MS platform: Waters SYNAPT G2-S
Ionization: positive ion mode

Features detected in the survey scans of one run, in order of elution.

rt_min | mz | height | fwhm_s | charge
10.62 | 921.733 | 5.5e2 | 37 | -
10.62 | 565.565 | 5.4e2 | 11 | -
10.62 | 900.797 | 4.2e2 | 43 | -
10.62 | 588.551 | 4.2e2 | 14 | -
10.63 | 640.536 | 3.1e3 | 4 | -
10.63 | 847.552 | 1.6e3 | 7 | 1
10.63 | 831.577 | 4.5e2 | 13 | 1
10.63 | 808.745 | 4.5e2 | 9 | -
10.63 | 704.554 | 4.1e2 | 16 | -
10.65 | 596.508 | 2.4e3 | 3 | -
10.65 | 455.310 | 7.5e2 | 8 | -
10.65 | 127.112 | 4.6e2 | 4 | -
10.65 | 240.233 | 4.5e2 | 33 | -
10.67 | 803.529 | 1.7e3 | 12 | 1
10.67 | 782.717 | 7.0e2 | 12 | -
10.67 | 806.715 | 4.4e2 | 13 | -
10.69 | 635.488 | 2.5e3 | 9 | 2
10.69 | 447.404 | 1.8e3 | 4 | -
10.69 | 552.482 | 1.7e3 | 5 | -
10.69 | 787.553 | 7.5e2 | 9 | 1
10.69 | 724.608 | 5.6e2 | 17 | -
10.69 | 761.571 | 5.0e2 | 32 | -
10.69 | 895.708 | 4.4e2 | 9 | 1
10.69 | 793.595 | 4.3e2 | 45 | -
10.69 | 583.404 | 4.1e2 | 37 | -
10.69 | 598.627 | 4.0e2 | 78 | -
10.70 | 471.286 | 9.8e2 | 21 | 1
10.70 | 745.537 | 6.9e2 | 20 | -
10.70 | 815.660 | 6.1e2 | 6 | -
10.70 | 509.457 | 6.1e2 | 20 | -
10.70 | 456.316 | 4.6e2 | 7 | -
10.72 | 743.525 | 1.2e3 | 10 | -
10.72 | 862.784 | 4.4e2 | 19 | -
10.74 | 471.325 | 6.8e2 | 6 | -
10.74 | 361.365 | 6.6e2 | 107 | -
10.74 | 859.698 | 4.5e2 | 11 | -
10.75 | 759.500 | 2.2e3 | 9 | 1
10.75 | 455.313 | 8.6e2 | 17 | -
10.75 | 820.653 | 5.2e2 | 17 | -
10.75 | 831.692 | 4.7e2 | 11 | -
10.75 | 728.603 | 4.7e2 | 14 | -
10.75 | 830.673 | 4.5e2 | 38 | -
10.75 | 827.708 | 4.5e2 | 42 | 1
10.75 | 773.568 | 4.3e2 | 7 | -
10.78 | 822.753 | 1.1e3 | 61 | -
10.78 | 820.738 | 1.0e3 | 7 | -
10.78 | 716.478 | 9.0e2 | 14 | -
10.78 | 857.692 | 7.0e2 | 12 | -
10.78 | 921.720 | 6.4e2 | 13 | -
10.78 | 768.706 | 6.3e2 | 21 | -
10.78 | 792.706 | 5.9e2 | 17 | -
10.78 | 811.756 | 5.5e2 | 45 | -
10.78 | 638.483 | 5.3e2 | 34 | -
10.78 | 883.714 | 4.9e2 | 19 | -
10.78 | 677.515 | 4.9e2 | 13 | -
10.78 | 806.723 | 4.6e2 | 15 | -
10.78 | 533.303 | 4.2e2 | 8 | -
10.78 | 744.521 | 4.2e2 | 9 | -
10.78 | 722.550 | 4.0e2 | 8 | -
10.78 | 549.490 | 4.0e2 | 35 | -
10.80 | 538.358 | 8.2e2 | 80 | -
10.80 | 855.685 | 4.8e2 | 15 | -
10.80 | 843.696 | 4.7e2 | 9 | -
10.80 | 820.728 | 4.1e2 | 9 | -
10.82 | 744.536 | 6.3e2 | 14 | -
10.82 | 816.654 | 6.0e2 | 31 | -
10.82 | 898.777 | 5.9e2 | 55 | -
10.82 | 746.534 | 4.6e2 | 20 | -
10.82 | 550.418 | 4.5e2 | 20 | -
10.82 | 760.497 | 4.2e2 | 12 | -
10.82 | 813.636 | 4.1e2 | 16 | -
10.83 | 694.546 | 5.3e3 | 9 | 1
10.83 | 715.475 | 2.6e3 | 8 | -
10.83 | 655.474 | 1.8e3 | 9 | 1
10.83 | 671.449 | 1.4e3 | 9 | -
10.83 | 699.502 | 1.4e3 | 8 | 1
10.83 | 677.436 | 1.2e3 | 6 | 1
10.83 | 759.506 | 8.5e2 | 7 | -
10.83 | 661.462 | 6.6e2 | 7 | -
10.83 | 717.477 | 5.4e2 | 5 | -
10.83 | 280.097 | 4.2e2 | 14 | -
10.85 | 884.666 | 1.6e3 | 4 | 1
10.85 | 650.520 | 1.6e3 | 10 | 1
10.85 | 577.335 | 5.9e2 | 28 | -
10.85 | 687.478 | 5.6e2 | 5 | -
10.85 | 601.433 | 5.5e2 | 14 | -
10.85 | 618.567 | 5.4e2 | 10 | -
10.85 | 663.463 | 4.2e2 | 13 | -
10.87 | 703.453 | 1.2e3 | 4 | 1
10.87 | 523.474 | 7.1e2 | 7 | -
10.87 | 682.515 | 5.9e2 | 8 | -
10.87 | 815.657 | 5.0e2 | 5 | -
10.87 | 505.445 | 5.0e2 | 4 | -
10.87 | 672.538 | 4.1e2 | 11 | -
10.89 | 522.472 | 7.1e2 | 8 | -
10.89 | 801.639 | 6.1e2 | 7 | -
10.90 | 691.487 | 7.1e2 | 23 | -
10.90 | 790.640 | 5.4e2 | 48 | -
10.90 | 776.535 | 5.1e2 | 6 | -
10.90 | 836.775 | 4.9e2 | 8 | -
